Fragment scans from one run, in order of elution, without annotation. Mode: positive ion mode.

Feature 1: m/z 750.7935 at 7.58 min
90.9840,0.10 / 135.0060,0.06 / 158.9120,0.14 / 216.9041,1.00 / 226.8950,0.63 /
249.0621,0.07 / 270.9841,0.09 / 284.8791,0.10 / 294.8550,0.10 / 308.9850,0.07 /
343.0070,0.31 / 352.9910,0.15 / 362.8970,0.08 / 373.1830,0.07 / 380.7581,0.11 /
410.6920,0.06 / 411.0200,0.24 / 419.0340,0.06 / 420.8520,0.20 / 430.6971,0.07 /
448.7030,0.08 / 450.9740,0.09 / 460.9331,0.07 / 478.8511,0.11 / 506.9390,0.07 /
516.9211,0.08 / 532.9221,0.09 / 557.0280,0.07

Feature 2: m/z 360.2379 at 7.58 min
61.9191,0.06 / 73.0070,0.10 / 80.9950,0.11 / 82.9330,0.03 / 84.0151,0.07 /
85.0410,0.03 / 99.0960,0.20 / 100.0421,0.03 / 100.9870,0.04 / 102.1151,1.00 /
123.0991,0.27 / 128.1640,0.04 / 129.1591,0.03 / 142.0931,0.07 / 144.0380,0.03 /
146.0830,0.08 / 158.9900,0.38 / 160.0560,0.03 / 162.9871,0.10 / 164.0171,0.05 /
176.0850,0.20 / 184.1940,0.04 / 203.0561,0.03 / 216.1140,0.50 / 220.0300,0.04 /
228.0791,0.05 / 259.8260,0.03 / 260.1840,0.22

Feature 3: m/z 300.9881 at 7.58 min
57.0630,0.13 / 57.9860,0.12 / 81.0560,0.34 / 82.9571,0.18 / 85.0611,0.11 /
86.0790,1.00 / 87.0930,0.47 / 96.9720,0.20 / 102.0280,0.37 / 103.0680,0.11 /
104.9520,0.50 / 115.0780,0.13 / 123.1340,0.53 / 124.1561,0.26 / 135.0360,0.11 /
143.0300,0.29 / 158.9990,0.12 / 175.0340,0.17 / 201.8781,0.11 / 202.1991,0.14 /
203.0900,0.15 / 216.0901,0.35 / 217.1820,0.16 / 232.9521,0.15 / 240.9940,0.20 /
242.0020,0.20 / 242.9901,0.33 / 250.7390,0.16

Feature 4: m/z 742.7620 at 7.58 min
80.9900,0.21 / 82.9290,0.17 / 91.0020,0.15 / 158.8071,0.21 / 209.0520,0.12 /
216.8660,1.00 / 218.9380,0.51 / 226.9910,0.50 / 249.0180,0.11 / 286.9521,0.14 /
315.0070,0.10 / 334.6801,0.14 / 345.0870,0.24 / 352.8170,0.28 / 354.8420,0.14 /
356.8460,0.17 / 366.9520,0.13 / 402.8511,0.30 / 410.9360,0.18 / 412.9050,0.21 /
424.8860,0.10 / 430.8200,0.12 / 442.8760,0.10 / 481.0390,0.12 / 524.7140,0.12 /
536.9440,0.11 / 548.7640,0.16 / 556.6940,0.11

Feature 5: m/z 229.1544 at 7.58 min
55.0140,0.14 / 56.9840,0.08 / 66.9090,0.06 / 69.0421,0.20 / 69.9590,0.05 /
71.0170,0.04 / 72.9780,0.03 / 81.0441,0.14 / 82.9760,0.07 / 84.9840,0.04 /
88.9930,0.03 / 90.9571,0.15 / 92.9960,0.09 / 95.0411,0.06 / 100.0220,1.00 /
104.9991,0.05 / 107.9731,0.12 / 109.0530,0.06 / 114.9881,0.11 / 123.0691,0.05 /
142.1190,0.08 / 151.0260,0.08 / 154.9470,0.05 / 161.0020,0.10 / 172.9941,0.05 /
185.0631,0.04 / 201.1100,0.05 / 211.1140,0.05

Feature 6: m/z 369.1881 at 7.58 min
73.0351,0.07 / 80.9160,0.02 / 82.9160,0.02 / 91.0950,0.08 / 96.9570,0.05 /
104.9750,0.13 / 123.0650,0.04 / 135.0181,0.02 / 149.0370,0.85 / 166.2010,0.03 /
167.0220,0.76 / 172.9951,0.03 / 174.9810,0.06 / 190.9960,0.03 / 225.0141,0.09 /
231.0250,0.06 / 232.9370,0.11 / 237.0500,0.02 / 243.0320,0.05 / 249.1030,0.03 /
250.8210,0.02 / 281.0620,0.23 / 283.0730,0.06 / 298.9510,1.00 / 300.9870,0.10 /
309.1670,0.04 / 310.9930,0.05 / 327.0830,0.15

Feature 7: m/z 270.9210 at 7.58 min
56.9230,0.02 / 57.9261,0.03 / 81.0100,0.12 / 88.0141,0.03 / 90.9250,0.05 /
96.9560,0.02 / 101.0080,0.02 / 102.0960,0.03 / 104.9850,0.44 / 116.9940,0.09 /
123.0760,0.05 / 134.9380,1.00 / 144.9391,0.06 / 158.0871,0.03 / 159.0740,0.02 /
164.9500,0.04 / 171.1550,0.02 / 189.0450,0.03 / 197.0391,0.04 / 202.1380,0.03 /
203.0340,0.07 / 211.0860,0.04 / 212.8360,0.02 / 213.2120,0.02 / 220.9241,0.05 /
242.8620,0.04 / 253.1570,0.03

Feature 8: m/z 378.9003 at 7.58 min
80.8751,1.00 / 82.9690,0.44 / 90.9230,0.11 / 106.9090,0.21 / 123.0991,0.29 /
134.9430,0.47 / 143.0650,0.30 / 144.9451,0.07 / 158.9771,0.10 / 174.9301,0.33 /
184.1010,0.09 / 184.8220,0.15 / 193.1510,0.15 / 198.8970,0.20 / 202.1501,0.20 /
203.0630,0.22 / 216.1150,0.21 / 230.9810,0.13 / 242.9540,0.30 / 249.0000,0.08 /
250.0831,0.21 / 252.9130,0.10 / 260.2240,0.08 / 260.9471,0.09 / 262.9100,0.11 /
310.8880,0.30 / 320.9190,0.15 / 321.2440,0.14

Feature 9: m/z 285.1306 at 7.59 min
56.9071,0.03 / 80.9100,1.00 / 82.9710,0.03 / 84.0670,0.04 / 88.0840,0.02 /
90.9310,0.35 / 98.9071,0.03 / 123.1200,0.04 / 141.9900,0.03 / 144.1440,0.02 /
144.9701,0.02 / 148.9561,0.12 / 158.9081,0.05 / 216.7550,0.03 / 217.1040,0.06 /
225.0400,0.03 / 227.1051,0.03 / 242.7531,0.02 / 267.1330,0.03 / 268.9970,0.04

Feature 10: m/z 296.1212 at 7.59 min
56.9591,0.03 / 70.0230,0.04 / 73.0500,0.19 / 73.9610,0.10 / 80.9020,0.05 /
86.9351,0.03 / 91.0260,0.38 / 92.0360,0.12 / 119.8821,0.05 / 159.0410,0.04 /
160.0090,0.11 / 163.9310,0.02 / 210.0530,0.07 / 216.1891,0.06 / 221.0791,0.03 /
225.0420,0.40 / 226.0470,1.00 / 226.9630,0.15 / 227.8030,0.07 / 228.1400,0.08 /
253.0600,0.14 / 278.9951,0.02

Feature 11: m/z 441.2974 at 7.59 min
57.9530,0.09 / 80.9461,0.51 / 99.0120,1.00 / 102.0851,0.83 / 119.0730,0.19 /
123.1060,0.26 / 132.9820,0.15 / 134.9230,0.21 / 140.0011,0.47 / 184.0940,0.32 /
197.0420,0.09 / 202.0071,0.14 / 202.9801,0.16 / 216.0020,0.09 / 234.1150,0.18 /
249.1450,0.11 / 258.1871,0.09 / 269.0440,0.10 / 284.7350,0.22 / 301.2620,0.11 /
315.1960,0.23 / 334.7081,0.10 / 341.1720,0.31 / 352.0750,0.33 / 367.1670,0.13 /
373.0130,0.09 / 383.0220,0.11 / 423.1950,0.11

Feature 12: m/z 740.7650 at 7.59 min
80.8910,0.23 / 90.9450,0.12 / 158.9390,0.13 / 207.0220,0.19 / 216.8880,1.00 /
218.9151,0.10 / 227.0071,0.38 / 264.9560,0.09 / 274.8830,0.12 / 284.9921,0.10 /
304.9701,0.09 / 328.7970,0.10 / 330.7190,0.12 / 332.9590,0.19 / 342.9220,0.26 /
359.0940,0.10 / 370.9390,0.09 / 400.7390,0.21 / 401.0750,0.12 / 408.8450,0.14 /
410.7920,0.41 / 421.0881,0.09 / 428.6610,0.09 / 438.7121,0.14 / 488.6511,0.14 /
506.9820,0.12 / 526.8580,0.10 / 536.7680,0.13

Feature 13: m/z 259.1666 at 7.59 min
54.9490,0.10 / 56.9440,0.10 / 57.9751,0.22 / 58.9430,0.10 / 62.8901,0.11 /
64.8891,0.19 / 70.9450,0.09 / 80.9340,0.99 / 82.9621,0.61 / 101.0970,0.23 /
111.0620,0.18 / 118.9980,0.20 / 123.0820,0.10 / 128.9751,0.16 / 133.0121,0.23 /
141.0010,0.14 / 143.0150,0.16 / 145.0180,0.10 / 160.9881,0.13 / 174.9931,0.23 /
190.9731,1.00 / 198.8810,0.09 / 200.9870,0.13 / 203.1010,0.14 / 213.0750,0.23 /
214.9301,0.14 / 217.1510,0.17 / 241.0070,0.16

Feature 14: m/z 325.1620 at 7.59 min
56.9910,0.15 / 62.9270,0.18 / 80.9990,1.00 / 82.9120,0.30 / 90.9540,0.25 /
111.0330,0.15 / 120.9720,0.16 / 123.0841,0.20 / 135.0140,0.33 / 140.9220,0.27 /
145.0100,0.23 / 158.9200,0.22 / 183.0940,0.18 / 189.0341,0.71 / 192.9800,0.41 /
199.0420,0.16 / 202.1110,0.15 / 205.0331,0.29 / 206.9570,0.42 / 209.1600,0.18 /
237.0200,0.19 / 251.1570,0.21 / 256.8530,0.29 / 265.0400,0.29 / 266.8400,0.46 /
267.2490,0.19 / 279.0410,0.16 / 296.9580,0.16

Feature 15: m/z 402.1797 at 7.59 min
80.9550,1.00 / 82.9640,0.10 / 90.9440,0.24 / 123.1020,0.34 / 128.8991,0.18 /
134.9420,0.25 / 137.0040,0.13 / 143.0110,0.10 / 148.9171,0.14 / 159.0501,0.09 /
162.9050,0.11 / 190.9931,0.13 / 197.0060,0.30 / 202.0941,0.10 / 206.8910,0.35 /
216.7660,0.23 / 217.1750,0.18 / 221.0450,0.13 / 222.1681,0.12 / 226.9230,0.09 /
234.8380,0.13 / 265.0031,0.29 / 275.0470,0.11 / 325.0450,0.11 / 332.9150,0.15 /
342.8170,0.12 / 343.1591,0.24 / 353.2260,0.09

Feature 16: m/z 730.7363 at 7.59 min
81.0370,0.20 / 83.0130,0.13 / 196.9221,0.15 / 206.8650,0.34 / 216.9200,1.00 /
227.0881,0.24 / 254.7820,0.13 / 264.9701,0.14 / 274.8170,0.20 / 293.0810,0.16 /
302.9460,0.14 / 312.8321,0.14 / 322.8621,0.17 / 332.8770,0.29 / 343.0050,0.48 /
351.1270,0.13 / 390.9610,0.22 / 398.8890,0.18 / 400.8340,0.41 / 410.9540,0.23 /
438.9710,0.15 / 458.8860,0.15 / 468.8221,0.14 / 496.8661,0.15 / 514.5620,0.12 /
526.8810,0.18 / 534.8800,0.13 / 554.8470,0.17

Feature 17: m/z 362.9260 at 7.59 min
80.9940,0.04 / 90.9570,1.00 / 121.0971,0.02 / 123.0490,0.02 / 148.9900,0.02 /
158.9001,0.62 / 226.9890,0.10 / 244.9111,0.03 / 304.9401,0.05

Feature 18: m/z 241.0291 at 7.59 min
55.0030,0.06 / 56.9740,0.13 / 64.8870,0.05 / 68.9761,0.10 / 71.0120,0.08 /
72.9340,0.06 / 81.0071,0.11 / 83.0840,0.07 / 85.0731,0.04 / 88.0571,0.05 /
90.9751,0.29 / 95.1220,0.05 / 97.1080,0.07 / 100.0230,0.13 / 104.9990,1.00 /
109.1400,0.05 / 111.0760,0.05 / 120.9531,0.05 / 123.0700,0.08 / 137.1540,0.04 /
142.0070,0.06 / 153.1430,0.04 / 157.0780,0.04 / 166.9360,0.04 / 182.9751,0.04 /
196.9510,0.04 / 212.9620,0.05 / 222.9980,0.30

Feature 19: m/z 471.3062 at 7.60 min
62.0240,0.03 / 80.9920,0.07 / 83.9821,0.07 / 102.1171,1.00 / 123.0860,0.26 /
128.1060,0.03 / 135.0291,0.07 / 164.9500,0.17 / 170.0211,0.04 / 184.1540,0.10 /
202.1030,0.10 / 208.9571,0.03 / 217.0980,0.07 / 249.0430,0.04 / 250.0321,0.03 /
254.9301,0.04 / 267.0470,0.05 / 271.0510,0.05 / 302.2100,0.10 / 324.1450,0.08 /
331.1211,0.12 / 343.2371,0.03 / 371.2080,0.54 / 402.9550,0.04 / 411.1030,0.03 /
412.9571,0.04 / 424.3020,0.11 / 453.2260,0.04

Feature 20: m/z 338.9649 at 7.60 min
64.9600,0.06 / 80.9301,0.25 / 82.9560,0.20 / 91.0070,0.38 / 104.9901,0.26 /
123.0540,0.05 / 135.0470,1.00 / 143.0010,0.06 / 144.9711,0.11 / 158.9561,0.15 /
160.9850,0.04 / 162.9430,0.05 / 164.8901,0.03 / 173.0081,0.22 / 185.0820,0.06 /
203.0551,0.65 / 208.9840,0.04 / 213.0290,0.05 / 220.9530,0.14 / 222.9400,0.09 /
224.9310,0.05 / 234.8390,0.03 / 242.9290,0.14 / 244.9040,0.06 / 251.0170,0.03 /
270.8940,0.33 / 278.8121,0.03 / 293.1100,0.04

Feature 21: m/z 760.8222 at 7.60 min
80.9910,0.13 / 134.9870,0.08 / 158.8270,0.08 / 216.9220,0.61 / 226.9050,1.00 /
254.7430,0.08 / 284.8931,0.08 / 294.8880,0.17 / 302.8370,0.11 / 313.0970,0.10 /
352.8780,0.43 / 362.6650,0.07 / 370.9780,0.12 / 378.8641,0.07 / 382.8030,0.11 /
391.0150,0.07 / 404.9290,0.07 / 408.7370,0.07 / 420.6860,0.07 / 421.0100,0.16 /
430.9080,0.12 / 438.7090,0.10 / 448.9020,0.12 / 488.9970,0.12 / 498.9140,0.09 /
506.6090,0.09 / 556.8900,0.08 / 578.9270,0.09

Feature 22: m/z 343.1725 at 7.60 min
72.9750,0.06 / 80.9751,1.00 / 82.9310,0.04 / 84.0331,0.05 / 86.0520,0.04 /
90.9960,0.39 / 99.0270,0.04 / 102.1031,0.12 / 105.0151,0.08 / 123.0851,0.32 /
135.0181,0.05 / 143.0400,0.22 / 145.0240,0.12 / 149.0170,0.10 / 158.9380,0.11 /
163.0480,0.08 / 184.0860,0.05 / 193.1030,0.05 / 202.0611,0.30 / 206.9261,0.06 /
216.0950,0.09 / 217.0851,0.18 / 226.8780,0.04 / 246.0960,0.06 / 255.1360,0.05 /
256.9791,0.07 / 284.8410,0.06 / 324.9630,0.04

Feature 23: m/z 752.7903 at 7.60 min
80.9190,0.17 / 91.0040,0.21 / 158.9121,0.22 / 208.9310,0.22 / 216.9641,0.80 /
218.9061,0.70 / 226.9281,1.00 / 277.0591,0.13 / 298.8400,0.13 / 324.8271,0.14 /
328.9190,0.13 / 344.8680,0.29 / 352.9641,0.19 / 354.8160,0.13 / 355.2440,0.14 /
380.7291,0.13 / 384.8500,0.16 / 385.1590,0.14 / 412.8670,0.40 / 422.7070,0.33 /
451.2410,0.20 / 460.9310,0.13 / 462.8271,0.14 / 481.0130,0.37 / 500.8480,0.22 /
504.7640,0.15 / 506.7310,0.14 / 558.7521,0.16

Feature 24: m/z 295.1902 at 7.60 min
57.0391,0.04 / 64.9471,0.02 / 72.9830,0.21 / 81.0451,0.06 / 84.1021,0.02 /
85.0840,0.02 / 90.9891,1.00 / 102.0810,0.07 / 123.1240,0.08 / 143.0260,0.07 /
145.0020,0.03 / 158.9451,0.23 / 202.0800,0.06 / 216.1501,0.04 / 225.0150,0.93 /
226.9861,0.17 / 229.0140,0.02

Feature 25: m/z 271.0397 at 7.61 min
57.0140,0.04 / 57.9920,0.03 / 80.9260,0.15 / 82.9430,0.08 / 84.9591,0.02 /
88.0900,0.04 / 88.9620,0.03 / 90.9901,0.05 / 101.1030,0.02 / 104.9471,0.42 /
116.9670,0.08 / 123.1170,0.07 / 134.9601,1.00 / 144.9301,0.07 / 159.1121,0.03 /
164.7920,0.02 / 165.1110,0.02 / 170.9980,0.03 / 197.1230,0.04 / 202.0900,0.02 /
203.0930,0.09 / 210.9471,0.02 / 213.1030,0.05 / 220.9640,0.06 / 224.9660,0.03 /
229.1430,0.03 / 242.8810,0.07 / 253.2110,0.02

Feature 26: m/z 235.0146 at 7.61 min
56.9790,1.00 / 80.9890,0.15 / 82.9990,0.03 / 90.9711,0.08 / 95.0570,0.09 /
98.9050,0.07 / 101.0380,0.07 / 102.1370,0.19 / 105.0660,0.04 / 109.1030,0.07 /
118.9690,0.03 / 121.1591,0.04 / 123.0750,0.22 / 133.0960,0.05 / 135.0190,0.05 /
136.9590,0.04 / 150.9490,0.04 / 161.0610,0.05 / 165.0690,0.07 / 175.2180,0.06 /
177.0110,0.07 / 179.0450,0.99 / 189.0280,0.04 / 191.0380,0.03 / 193.0120,0.05 /
207.0340,0.04 / 216.8980,0.04 / 217.2410,0.09

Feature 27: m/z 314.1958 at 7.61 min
54.9711,0.29 / 56.9760,0.05 / 57.9920,0.05 / 81.0461,0.22 / 83.0361,0.06 /
84.1131,0.04 / 85.0340,0.05 / 86.0751,0.08 / 91.0831,1.00 / 92.1230,0.56 /
99.0891,0.06 / 99.9991,0.06 / 102.0500,0.04 / 120.0880,0.05 / 123.0871,0.09 /
126.0810,0.04 / 134.0640,0.04 / 148.9350,0.43 / 149.9470,0.30 / 172.0391,0.03 /
182.0230,0.05 / 202.1370,0.05 / 216.2040,0.15 / 225.0150,0.35 / 226.1160,0.08 /
227.9500,0.04 / 241.9671,0.04 / 256.1870,0.03

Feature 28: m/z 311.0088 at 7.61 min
57.0181,0.04 / 64.9940,0.05 / 72.9171,0.20 / 80.9380,0.10 / 83.0210,0.04 /
91.0520,0.22 / 106.9800,0.05 / 109.0630,0.02 / 123.0290,0.05 / 134.9641,0.27 /
140.8631,0.02 / 162.9350,0.04 / 165.0260,0.03 / 174.9600,0.25 / 184.9140,0.04 /
191.0431,0.03 / 221.0311,0.72 / 223.0721,0.04 / 225.0110,0.47 / 227.0591,0.06 /
230.9590,0.12 / 237.1931,0.02 / 239.0030,1.00 / 242.9971,0.18 / 251.0090,0.05 /
252.9800,0.10 / 270.8741,0.03 / 292.9620,0.03

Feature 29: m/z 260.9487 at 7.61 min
62.9961,0.04 / 64.9440,0.02 / 69.0511,0.02 / 80.8870,1.00 / 82.8960,0.14 /
90.9710,0.04 / 105.0680,0.05 / 117.0080,0.02 / 120.1050,0.03 / 134.9790,0.82 /
140.9831,0.04 / 144.8730,0.05 / 146.9530,0.03 / 148.9671,0.04 / 161.0741,0.03 /
176.9840,0.08 / 200.9881,0.05 / 202.9830,0.11 / 217.2631,0.03 / 218.9720,0.03 /
232.9931,0.03 / 243.0510,0.04

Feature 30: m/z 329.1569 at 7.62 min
81.0001,0.49 / 82.9710,0.09 / 90.9830,0.07 / 98.9361,0.64 / 104.9390,0.13 /
123.0391,0.20 / 135.0250,1.00 / 137.0081,0.10 / 144.9290,0.09 / 149.0110,0.09 /
162.8470,0.19 / 174.9420,0.06 / 181.0920,0.10 / 182.9550,0.14 / 197.1141,0.16 /
202.0860,0.09 / 203.0461,0.92 / 216.1020,0.07 / 221.0250,0.13 / 222.0661,0.11 /
228.0260,0.06 / 229.0930,0.08 / 239.0980,0.11 / 240.0090,0.20 / 242.9751,0.12 /
255.1001,0.18 / 268.8310,0.08 / 270.9520,0.34

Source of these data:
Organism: Homo sapiens
Acquired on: Orbitrap Eclipse
Preparation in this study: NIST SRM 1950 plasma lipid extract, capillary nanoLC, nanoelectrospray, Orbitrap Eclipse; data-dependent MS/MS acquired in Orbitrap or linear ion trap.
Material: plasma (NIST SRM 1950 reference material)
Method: MS/MS in quadrupole linear ion trap
Project: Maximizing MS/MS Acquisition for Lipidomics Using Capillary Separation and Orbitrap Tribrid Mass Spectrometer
